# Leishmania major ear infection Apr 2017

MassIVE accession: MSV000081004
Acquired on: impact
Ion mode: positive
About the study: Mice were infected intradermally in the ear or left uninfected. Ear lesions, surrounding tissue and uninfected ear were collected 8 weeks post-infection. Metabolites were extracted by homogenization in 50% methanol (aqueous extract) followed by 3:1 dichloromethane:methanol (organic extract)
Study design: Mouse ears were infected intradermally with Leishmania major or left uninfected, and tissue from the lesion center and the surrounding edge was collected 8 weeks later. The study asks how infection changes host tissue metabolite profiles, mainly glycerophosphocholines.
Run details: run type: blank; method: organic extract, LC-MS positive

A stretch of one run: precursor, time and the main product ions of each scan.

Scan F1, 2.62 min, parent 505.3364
# 50-100%
505.336
# 5-20%
154.944,190.964,209.156,319.142,397.884,486.577,503.322
# 0-5%
153.026,166.973,172.967,189.049,243.965,246.123,259.095,282.934,283.859,314.061,325.112,325.870,336.008,464.052

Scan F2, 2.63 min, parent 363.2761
# 50-100%
137.014,155.023,171.019
# 20-50%
121.019,153.007,157.001
# 5-20%
95.057,139.026,140.991,147.002,154.937,157.024,168.993,173.014,173.036,176.943,191.010,200.940,245.069,271.254,299.051,310.141

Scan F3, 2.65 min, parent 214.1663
# 50-100%
79.029
# 20-50%
84.967
# 5-20%
75.034,77.013,80.032,81.026,93.041,95.024,97.039,102.975,120.985,155.133,173.144,191.151
# 0-5%
91.059,96.026,98.992,99.066,105.051,107.073,112.031,172.966

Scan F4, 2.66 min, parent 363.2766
# 50-100%
137.013,153.010,155.026,171.021
# 20-50%
121.021,138.991,139.029,172.995,328.885
# 5-20%
75.032,91.064,93.039,138.101,154.994,173.037,181.924,192.040,217.065,240.915,251.156,299.906,330.908

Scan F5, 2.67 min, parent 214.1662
# 50-100%
79.028
# 20-50%
84.968
# 5-20%
77.013,77.047,80.028,81.007,93.045,95.023,97.039,117.078
# 0-5%
75.033,81.029,97.055,99.065,102.977,103.060,115.064,118.081,124.008,183.014,202.951,214.166

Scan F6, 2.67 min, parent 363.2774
# 50-100%
137.014,153.007,155.023,171.017
# 20-50%
121.018,156.023,172.019
# 5-20%
105.083,119.001,120.000,120.994,132.969,138.990,143.006,157.003,163.063,172.999,186.997,187.021,260.939,300.890,325.184

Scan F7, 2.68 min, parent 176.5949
# 50-100%
95.016
# 20-50%
86.010,151.077
# 5-20%
77.007,104.020,116.972,132.967,133.065,134.983,142.073
# 0-5%
79.030,80.029,87.009,93.016,96.014,97.021,102.023,152.993,155.022,159.019,167.005,171.003

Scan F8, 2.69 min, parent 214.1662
# 50-100%
79.029
# 5-20%
75.033,77.013,81.007,84.967,85.053,95.023,97.039,99.070,117.081,173.140
# 0-5%
77.052,93.045,98.060,102.976,191.150,214.166

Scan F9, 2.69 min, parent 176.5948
# 50-100%
95.016
# 20-50%
86.011
# 5-20%
77.007,104.020,124.063,132.968,134.984,142.072,151.077,152.993,159.022,171.006
# 0-5%
79.029,87.004,103.004,107.023,114.959,115.059,116.975,133.066,141.011,149.004

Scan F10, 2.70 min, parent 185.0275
# 50-100%
116.977
# 20-50%
84.966,117.987,118.973,143.966
# 5-20%
91.061,104.004,104.956,108.022,110.101,114.977,115.026,120.988,127.967,134.015,134.949,142.991,151.078,159.034,168.980,170.995,183.027

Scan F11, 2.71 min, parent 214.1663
# 50-100%
79.028
# 20-50%
77.015,80.030,84.966,117.078,155.130,191.149
# 5-20%
75.034,77.047,85.051,88.958,93.043,95.019,95.045,102.977,109.033,115.062,144.071,144.975,173.137,174.143,194.979

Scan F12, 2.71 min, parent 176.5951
# 50-100%
95.016
# 20-50%
86.011,151.077
# 5-20%
77.006,79.028,87.010,102.025,104.020,116.974,132.968,133.069,142.073,152.077,152.995,169.041
# 0-5%
75.998,115.055,118.991,134.985,141.009,149.007,159.020

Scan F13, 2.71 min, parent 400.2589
# 50-100%
124.009,125.014,228.132
# 20-50%
105.997,115.004,116.010,133.015,134.983,150.984,151.082,152.994,163.064,187.000,283.128,305.192
# 5-20%
117.001,229.138,247.004,255.040,265.115,331.214,392.840

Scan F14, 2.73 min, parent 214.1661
# 50-100%
79.028,84.966
# 20-50%
93.043
# 5-20%
75.033,76.035,77.010,79.013,95.023,97.033,99.070,100.069,102.043,102.977,103.924,109.112,113.081,114.078,117.075,132.071,143.002,147.000,155.124

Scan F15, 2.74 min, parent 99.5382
# 50-100%
88.012,88.029,97.016,98.013
# 20-50%
86.020,86.031,87.010,96.013,97.035
# 5-20%
74.945,76.943,92.953

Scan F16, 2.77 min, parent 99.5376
# 50-100%
97.015,98.015
# 20-50%
88.012,89.015
# 5-20%
80.004,86.993,87.065,87.079,90.952,92.954,93.014,94.948,96.015,96.967

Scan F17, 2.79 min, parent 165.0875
# 50-100%
84.967
# 20-50%
102.976
# 5-20%
79.048,80.064,95.014,97.015,101.036,102.025,107.023,116.005,118.972,119.076,120.030,120.086,123.032,124.095,129.997,138.963,142.993,151.078,160.031
# 0-5%
116.982

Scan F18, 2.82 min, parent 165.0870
# 50-100%
84.966
# 20-50%
95.016,102.975
# 5-20%
79.031,84.939,86.012,92.942,94.006,97.996,103.013,107.019,110.978,120.987,126.983,129.057,130.051,133.065,133.988,134.984,142.076,144.001,152.997

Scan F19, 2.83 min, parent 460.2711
# 50-100%
119.091
# 20-50%
107.091
# 5-20%
81.042,83.057,91.063,119.064,135.084,136.939,415.209
# 0-5%
105.071,108.095,117.078,133.083,172.955,201.954,208.991,216.945,298.906,306.902,336.907,371.834,396.345

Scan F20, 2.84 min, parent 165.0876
# 50-100%
84.966
# 5-20%
76.937,77.015,83.022,83.069,84.016,86.010,94.028,94.999,95.017,95.093,102.973,116.973,123.093,124.061,131.055,132.968,133.067,133.982,142.992,143.953,152.976

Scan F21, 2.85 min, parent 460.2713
# 50-100%
107.092,119.091
# 5-20%
91.061,125.008,133.026,133.069,135.086,139.040,170.961,172.945,174.974,181.979,190.969,226.057,286.878,302.335,305.890,310.903,322.903,341.905,386.815,415.210

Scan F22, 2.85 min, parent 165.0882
# 50-100%
84.968
# 20-50%
142.990
# 5-20%
95.020,102.973,108.971,120.084,133.982,136.962,139.042,144.003
# 0-5%
77.006,102.024,103.012,107.978,108.100,118.971,121.043,124.088,134.988,149.000,154.977

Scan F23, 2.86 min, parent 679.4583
# 50-100%
679.459
# 5-20%
96.098,119.091,130.992,140.093,141.995,155.092,182.927,201.016,203.107,257.125,329.163,346.075,440.848,450.806,506.838,510.393,526.780,529.476,570.923,600.898,635.191

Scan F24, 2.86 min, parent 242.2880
# 50-100%
242.290
# 5-20%
95.025,105.074,109.974,114.957,127.038,129.077,133.012,143.089,147.036,153.073,156.015,157.024,157.894,159.031,160.901,168.990,181.082,192.914,202.895,209.933,214.919

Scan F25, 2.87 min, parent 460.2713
# 50-100%
107.092,119.090
# 20-50%
135.086,154.949
# 5-20%
76.943,79.063,80.024,83.058,85.035,97.070,118.926,123.048,127.106,177.901,190.964,245.068,290.898,339.230,339.861,352.365,356.849,359.896

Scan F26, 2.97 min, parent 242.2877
# 50-100%
242.288
# 5-20%
84.970,92.957,115.013,126.979,127.009,129.104,136.967,158.887,177.011,187.000,194.916,200.951,214.918,216.066,216.870,218.927,224.059,237.003
# 0-5%
98.991

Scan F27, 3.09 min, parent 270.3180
# 50-100%
270.320
# 5-20%
82.081,85.107,91.058,105.071,112.116,133.981,152.014,157.893,173.000,176.905,190.968,212.930,215.007,216.137,226.037,226.968,261.041
# 0-5%
131.981,173.994,189.025,211.925

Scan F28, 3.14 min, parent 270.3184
# 50-100%
270.318
# 5-20%
79.066,112.996,115.014,116.979,117.979,118.931,121.070,122.027,128.978,133.069,138.965,154.957,157.895,164.926,170.960,186.923,190.972,194.911,194.932,246.987,260.895

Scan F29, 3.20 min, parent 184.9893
# 50-100%
116.979,117.987
# 20-50%
84.968,138.967,142.992
# 5-20%
81.077,97.001,101.954,102.096,102.960,104.957,107.021,113.026,118.974,119.012,124.983,128.969,135.016,138.993,143.988,144.983,172.995

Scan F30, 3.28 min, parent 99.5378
# 50-100%
97.017
# 20-50%
88.012
# 5-20%
74.947,77.020,79.025,88.030,89.009,90.955,92.947,95.015,96.987,98.013

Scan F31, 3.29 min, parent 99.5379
# 50-100%
97.017
# 20-50%
88.030
# 5-20%
74.946,75.943,79.008,82.072,86.026,88.011,89.009,92.954,93.060,96.015,98.013

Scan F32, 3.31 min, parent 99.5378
# 50-100%
97.017,98.012
# 20-50%
88.011
# 5-20%
74.945,76.941,78.004,79.006,79.025,84.028,88.031,92.955

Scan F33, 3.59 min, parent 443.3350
# 50-100%
443.332
# 5-20%
85.110,104.112,136.936,147.003,154.947,157.023,159.086,171.007,188.995,189.012,190.964,196.999,211.924,217.993,228.064,289.921,294.130,352.829,364.199,380.854,400.772

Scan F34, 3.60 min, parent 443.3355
# 50-100%
443.338
# 20-50%
136.934,154.947,190.962,216.981
# 5-20%
79.064,86.102,102.097,105.078,125.002,141.960,145.006,146.017,172.957,180.962,188.046,198.984,200.874,250.248,265.271,315.001,359.247

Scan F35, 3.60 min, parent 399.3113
# 50-100%
399.311
# 20-50%
86.103,87.108,154.948,172.960
# 5-20%
83.056,84.964,98.989,112.996,183.032,202.964,210.061,223.937,256.974,260.913,262.976,282.092,311.213,331.225,350.103,354.242,357.241

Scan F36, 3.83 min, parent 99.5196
# 50-100%
88.010,97.016,98.015
# 20-50%
74.945,88.031
# 5-20%
79.009,89.014,92.939

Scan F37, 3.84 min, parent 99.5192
# 50-100%
97.016
# 5-20%
88.012,92.953,98.009
# 0-5%
74.944

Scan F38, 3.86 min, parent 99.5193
# 50-100%
97.015
# 20-50%
88.012
# 5-20%
74.942,76.941,79.008,85.002,88.031,89.008,92.956,94.952,97.038,98.016

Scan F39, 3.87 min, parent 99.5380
# 50-100%
97.015
# 20-50%
88.011
# 5-20%
74.944,79.006,88.033,89.006,92.945,98.013
# 0-5%
76.011

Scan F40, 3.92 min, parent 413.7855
# 50-100%
86.104,172.957
# 20-50%
136.934,143.007,154.946,184.075,198.974,216.976,337.208,338.220,339.220,357.231,359.245
# 5-20%
88.046,98.993,190.966,197.055,224.119,331.224,361.813,371.274,380.262

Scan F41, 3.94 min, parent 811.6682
# 50-100%
184.078
# 20-50%
86.104
# 5-20%
125.006,185.081
# 0-5%
104.114

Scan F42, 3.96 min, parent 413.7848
# 50-100%
86.104,136.937,339.222
# 20-50%
125.004,154.947,184.077,190.968,329.899,331.223,337.206,357.237
# 5-20%
81.077,85.040,118.925,128.993,129.160,163.021,198.971,217.078,319.196,321.212,380.279

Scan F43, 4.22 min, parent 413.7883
# 50-100%
86.104,98.991,163.020,172.955,190.967
# 20-50%
104.111,118.924,125.008,136.936,154.946,180.963,216.987,337.212,338.209,339.222,340.227,357.234
# 5-20%
143.007,146.998,184.073,230.935,321.212

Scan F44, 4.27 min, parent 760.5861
# 50-100%
184.077
# 20-50%
86.103
# 5-20%
125.005,185.080
# 0-5%
104.112

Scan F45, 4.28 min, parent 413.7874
# 50-100%
86.103,339.220
# 20-50%
87.102,98.990,125.004,128.997,172.956,184.077,190.965,216.984,228.985,337.204
# 5-20%
91.061,110.979,136.934,148.005,180.960,198.968,320.199,321.221,327.872,359.249

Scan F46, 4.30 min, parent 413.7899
# 50-100%
86.103,180.962,339.222
# 20-50%
81.077,104.114,125.004,136.933,154.947,163.020,172.955,184.073,190.969,198.973,216.983,269.113,321.216,337.213,370.883
# 5-20%
95.093,137.027,190.059,357.237

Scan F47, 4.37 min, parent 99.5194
# 50-100%
97.016
# 5-20%
79.006,88.008,89.009,93.964,98.013

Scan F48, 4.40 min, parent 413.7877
# 50-100%
86.104,190.972,337.206,339.222
# 20-50%
104.114,125.007,128.992,136.935,154.943,163.022,172.960,184.081,198.974,216.984,228.984,338.215,359.252,371.278
# 5-20%
99.001,166.065,203.059,221.121

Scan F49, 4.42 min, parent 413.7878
# 50-100%
86.105,136.938,154.947,339.228
# 20-50%
97.977,98.993,118.928,125.004,128.990,147.002,165.010,172.958,184.079,190.969,216.984,321.212,337.205,341.240,357.234,367.889
# 5-20%
115.985,161.018

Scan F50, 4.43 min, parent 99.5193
# 50-100%
97.016
# 20-50%
88.011
# 5-20%
81.991,88.029,89.009,98.016

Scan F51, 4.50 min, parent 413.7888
# 50-100%
86.102,339.219
# 20-50%
136.944,154.947,163.022,165.014,172.962,190.968,193.051,198.972,337.211,357.236,359.252
# 5-20%
125.008,143.005,145.869,184.076,186.005,201.003,213.047,213.984,321.217

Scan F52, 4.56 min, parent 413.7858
# 50-100%
86.104,154.949,339.224
# 20-50%
81.078,98.990,128.987,163.022,172.956,190.967,216.977,337.209,338.207,340.227,357.231
# 5-20%
111.004,113.108,125.009,136.940,162.950,180.969,187.068,217.073

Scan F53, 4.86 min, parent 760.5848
# 50-100%
184.078
# 20-50%
86.104
# 5-20%
125.005,185.080

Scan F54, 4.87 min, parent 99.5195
# 50-100%
97.016
# 20-50%
88.012,91.009,92.956
# 5-20%
74.946,89.006,97.036

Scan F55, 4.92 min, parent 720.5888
# 50-100%
184.078
# 5-20%
86.104,125.005,185.082

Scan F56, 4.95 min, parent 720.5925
# 50-100%
184.077
# 5-20%
86.103,125.006,185.080

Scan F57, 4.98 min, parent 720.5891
# 50-100%
184.078
# 5-20%
86.103,125.005,185.081

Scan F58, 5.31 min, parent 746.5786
# 50-100%
184.078
# 20-50%
86.104
# 5-20%
125.004,185.082,603.538
# 0-5%
81.078,83.093,95.093,308.299,605.552

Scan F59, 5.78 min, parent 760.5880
# 50-100%
184.078
# 20-50%
86.104
# 5-20%
125.005,185.079
# 0-5%
104.114

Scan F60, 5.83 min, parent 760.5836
# 50-100%
184.078
# 20-50%
86.104,125.005
# 5-20%
185.079
